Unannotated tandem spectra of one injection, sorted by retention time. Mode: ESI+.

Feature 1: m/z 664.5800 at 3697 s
{"mz_values": [647.7189,342.3936,343.3960,341.3811,608.5583,629.7099,646.8956,288.2533,362.3764,287.3251,363.3770,552.5159,361.3648,607.6363],
 "intensity_values": [1.00,0.56,0.30,0.28,0.26,0.19,0.09,0.08,0.08,0.05,0.05,0.04,0.04,0.04]}

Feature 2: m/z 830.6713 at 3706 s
{"mz_values": [771.6653,184.0253,446.5202,812.8093,787.8073,821.6569,800.8895,185.0013,772.9554,647.6641,575.7029,385.4141,813.9256,801.8300],
 "intensity_values": [1.00,0.99,0.56,0.55,0.37,0.19,0.19,0.19,0.18,0.16,0.16,0.15,0.14,0.12]}

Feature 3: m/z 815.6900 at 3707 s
{"mz_values": [184.0880,185.0733,797.8595,186.0786],
 "intensity_values": [1.00,0.27,0.27,0.07]}

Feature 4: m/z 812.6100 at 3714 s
{"mz_values": [184.0732,752.5875,628.5956,604.6023,146.9818,627.5886,612.6077,630.6170,586.5935,185.0768,751.5840,782.6260,782.1265,104.1063],
 "intensity_values": [1.00,0.30,0.24,0.09,0.08,0.07,0.07,0.06,0.06,0.05,0.04,0.03,0.03,0.03]}

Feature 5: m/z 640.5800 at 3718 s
{"mz_values": [605.6474,342.3564,623.6409,535.5560,343.3663,381.4154,341.3262,338.3040,339.3127,395.3273,367.3230,337.3021,369.3044,355.3248],
 "intensity_values": [1.00,0.53,0.51,0.45,0.36,0.36,0.32,0.29,0.20,0.17,0.16,0.15,0.15,0.13]}

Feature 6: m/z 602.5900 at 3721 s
{"mz_values": [262.3055,584.6983,572.6571,280.2850,250.2645],
 "intensity_values": [1.00,0.96,0.17,0.08,0.03]}

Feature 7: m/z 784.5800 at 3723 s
{"mz_values": [184.0146,643.7355,725.6862,392.3839,724.7079,393.3768,642.7450,185.0073,391.3606,765.7716,394.3799,601.6806,447.4664,766.7966],
 "intensity_values": [1.00,0.25,0.24,0.17,0.16,0.15,0.15,0.05,0.05,0.05,0.04,0.04,0.04,0.03]}

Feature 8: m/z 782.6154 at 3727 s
{"mz_values": [392.3609,641.7127,391.4244,184.0176,723.6399,764.7559,446.4132,390.3826,393.3596,364.3132,722.6682,419.4609,421.3818,599.6439],
 "intensity_values": [1.00,0.71,0.40,0.39,0.19,0.17,0.15,0.11,0.09,0.08,0.07,0.05,0.04,0.04]}

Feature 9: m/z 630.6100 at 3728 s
{"mz_values": [612.6804,611.7073,264.2524,262.2776,263.2279,265.2513,599.7208,600.7199,266.2538,280.2516,282.2600,281.2536,613.3761,283.2534],
 "intensity_values": [1.00,0.91,0.29,0.27,0.26,0.22,0.13,0.10,0.05,0.03,0.03,0.03,0.03,0.02]}

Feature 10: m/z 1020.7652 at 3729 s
{"mz_values": [577.6187,603.6207,579.6783,575.6052,961.7147,489.4144,339.3273,313.3836,785.7121,515.5122,477.4489,491.3973,503.5422,601.6677],
 "intensity_values": [1.00,0.84,0.50,0.29,0.16,0.15,0.15,0.13,0.13,0.13,0.12,0.12,0.11,0.11]}

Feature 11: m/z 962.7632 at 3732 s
{"mz_values": [577.6880,893.8353,655.6752,911.8489,629.6650,637.6649,603.6318,575.6613,576.6909,549.6641,671.6833,551.6602,927.9619,611.5715],
 "intensity_values": [1.00,0.43,0.34,0.30,0.13,0.11,0.10,0.09,0.08,0.07,0.07,0.07,0.07,0.06]}

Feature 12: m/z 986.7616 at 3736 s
{"mz_values": [577.6523,575.6478,917.9139,936.0389,679.6507,601.6443,968.9667,893.0306,940.9682,653.6885,926.9532,935.3606,576.8193,952.0151],
 "intensity_values": [1.00,0.27,0.19,0.18,0.12,0.11,0.10,0.08,0.07,0.07,0.06,0.05,0.05,0.05]}

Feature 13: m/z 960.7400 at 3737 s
{"mz_values": [575.6277,551.6307,891.8846,909.8546,653.6182,549.6142,601.6902,577.7574,925.8844,943.0580,531.5100,533.6370,837.9038,825.8529],
 "intensity_values": [1.00,0.59,0.23,0.22,0.18,0.16,0.15,0.13,0.10,0.08,0.07,0.06,0.06,0.06]}

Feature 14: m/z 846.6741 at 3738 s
{"mz_values": [787.7215,661.8029,837.6487,184.0345,803.8049,630.8757,705.8615,838.3131,788.8967,531.7496,817.6326,828.7169,631.7960,663.7154],
 "intensity_values": [1.00,0.48,0.30,0.13,0.11,0.10,0.08,0.07,0.07,0.07,0.06,0.05,0.05,0.04]}

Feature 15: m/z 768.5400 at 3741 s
{"mz_values": [627.6296,709.6368,183.9941,341.3276,708.7404,185.0770],
 "intensity_values": [1.00,0.18,0.11,0.02,0.02,0.01]}

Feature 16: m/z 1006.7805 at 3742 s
{"mz_values": [282.2610,988.7849,577.7507,605.6273,823.8254,627.7592,948.7217,380.2776,946.9340,603.8282,563.6542,752.7061,846.8922,565.6645],
 "intensity_values": [1.00,0.71,0.41,0.33,0.28,0.22,0.21,0.16,0.15,0.15,0.13,0.13,0.13,0.12]}

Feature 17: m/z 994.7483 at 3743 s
{"mz_values": [577.6506,489.5874,477.4995,463.4501,503.4391,551.6426,935.6442,339.2922,976.9653,575.6782,437.4066,549.6108,451.4927,579.6625],
 "intensity_values": [1.00,0.28,0.15,0.14,0.14,0.12,0.10,0.08,0.06,0.05,0.04,0.04,0.04,0.04]}

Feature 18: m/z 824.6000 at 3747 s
{"mz_values": [184.0731,683.5977,397.3673,185.0768,124.9997,186.0776,203.1792,95.0853,330.2791,119.0853],
 "intensity_values": [1.00,0.11,0.11,0.06,0.03,0.02,0.02,0.01,0.01,0.01]}

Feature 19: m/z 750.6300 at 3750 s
{"mz_values": [184.0732,626.5840,185.0768,186.0775,146.9818,124.9998,586.5909,104.1068],
 "intensity_values": [1.00,0.38,0.23,0.10,0.07,0.03,0.02,0.01]}

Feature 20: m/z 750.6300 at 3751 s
{"mz_values": [626.7182,184.0244,185.0178,186.0102,390.3726,732.6826,364.4280],
 "intensity_values": [1.00,0.44,0.10,0.03,0.03,0.02,0.01]}

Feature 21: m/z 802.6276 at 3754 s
{"mz_values": [184.0331,661.7328,660.7234,759.7635,659.7539,785.8408,185.0938,784.9282,783.8609,198.0456,186.0038,743.6583,505.4633,503.5770],
 "intensity_values": [1.00,0.50,0.34,0.08,0.07,0.05,0.04,0.03,0.03,0.02,0.02,0.02,0.01,0.01]}

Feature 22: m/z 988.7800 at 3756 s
{"mz_values": [579.6483,603.7197,937.8140,577.6160,919.8423,681.6355,578.6315,575.5768,653.5674,655.7037,970.8558,953.9106,894.9773,601.6100],
 "intensity_values": [1.00,0.93,0.83,0.81,0.76,0.51,0.46,0.32,0.31,0.30,0.22,0.16,0.14,0.13]}

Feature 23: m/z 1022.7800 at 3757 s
{"mz_values": [605.6621,577.6641,579.6799,603.6803,505.5059,517.5320,551.4817,479.5005,787.7368,339.4132,578.6758,491.5385,531.5350,477.5342],
 "intensity_values": [1.00,0.66,0.42,0.36,0.29,0.27,0.19,0.19,0.15,0.14,0.13,0.13,0.11,0.10]}

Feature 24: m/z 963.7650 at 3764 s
{"mz_values": [577.6321,913.8777,895.8296,579.6436,657.6591,629.5672,631.6143,578.6792,946.9172,673.6186,853.8843,913.0972,573.6422,639.7033],
 "intensity_values": [1.00,0.97,0.96,0.89,0.54,0.21,0.21,0.19,0.15,0.14,0.13,0.13,0.12,0.12]}

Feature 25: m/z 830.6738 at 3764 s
{"mz_values": [184.0732,164.0083,787.5594,185.0768,689.5841,120.9660,647.4996,830.6636,307.2993,146.9819,519.2827,124.9997,186.0776,667.5968],
 "intensity_values": [1.00,0.12,0.10,0.09,0.07,0.06,0.06,0.06,0.04,0.04,0.04,0.03,0.02,0.02]}

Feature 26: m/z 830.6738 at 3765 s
{"mz_values": [787.6769,771.7629,689.6923,812.9272,184.0014,574.6735,707.7933,813.8571,772.8386,446.4995,414.4108,821.4623,529.4872,647.7871],
 "intensity_values": [1.00,0.35,0.22,0.20,0.20,0.14,0.11,0.11,0.08,0.08,0.08,0.07,0.06,0.06]}

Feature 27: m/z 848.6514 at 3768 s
{"mz_values": [183.9965,707.7701,805.7447,788.7673,706.7786,789.7843,526.4676,804.7419,580.5474,663.8272,562.6313,549.6561,830.9358,575.6476],
 "intensity_values": [1.00,0.33,0.15,0.13,0.11,0.11,0.10,0.08,0.06,0.03,0.03,0.03,0.03,0.02]}

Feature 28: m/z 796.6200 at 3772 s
{"mz_values": [184.0387,736.7033,737.6729,655.7112,528.4399,735.9185,612.7383,185.0077,613.7183,527.4843,654.8331,508.4916,526.4577,753.6390],
 "intensity_values": [1.00,0.65,0.40,0.21,0.07,0.06,0.04,0.04,0.03,0.02,0.02,0.02,0.01,0.01]}

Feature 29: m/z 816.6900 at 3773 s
{"mz_values": [184.0731,185.0768,186.0775,124.9998,146.9817,98.9839,307.2997,95.0852],
 "intensity_values": [1.00,0.18,0.11,0.09,0.07,0.02,0.02,0.01]}

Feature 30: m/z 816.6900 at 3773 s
{"mz_values": [183.9967,757.6440,184.9984,798.8162,185.9978,587.6327,588.5849,773.7170,675.5851,797.9247,786.8765,187.0143,633.6897,531.5532],
 "intensity_values": [1.00,0.68,0.31,0.20,0.19,0.06,0.05,0.05,0.03,0.03,0.02,0.02,0.02,0.01]}

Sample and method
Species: Papio anubis
Instrument: LTQ Orbitrap Velos (Thermo Scientific)
Material: fetal cardiac tissue
Study: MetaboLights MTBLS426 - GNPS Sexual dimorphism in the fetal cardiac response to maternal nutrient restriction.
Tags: Papio anubis
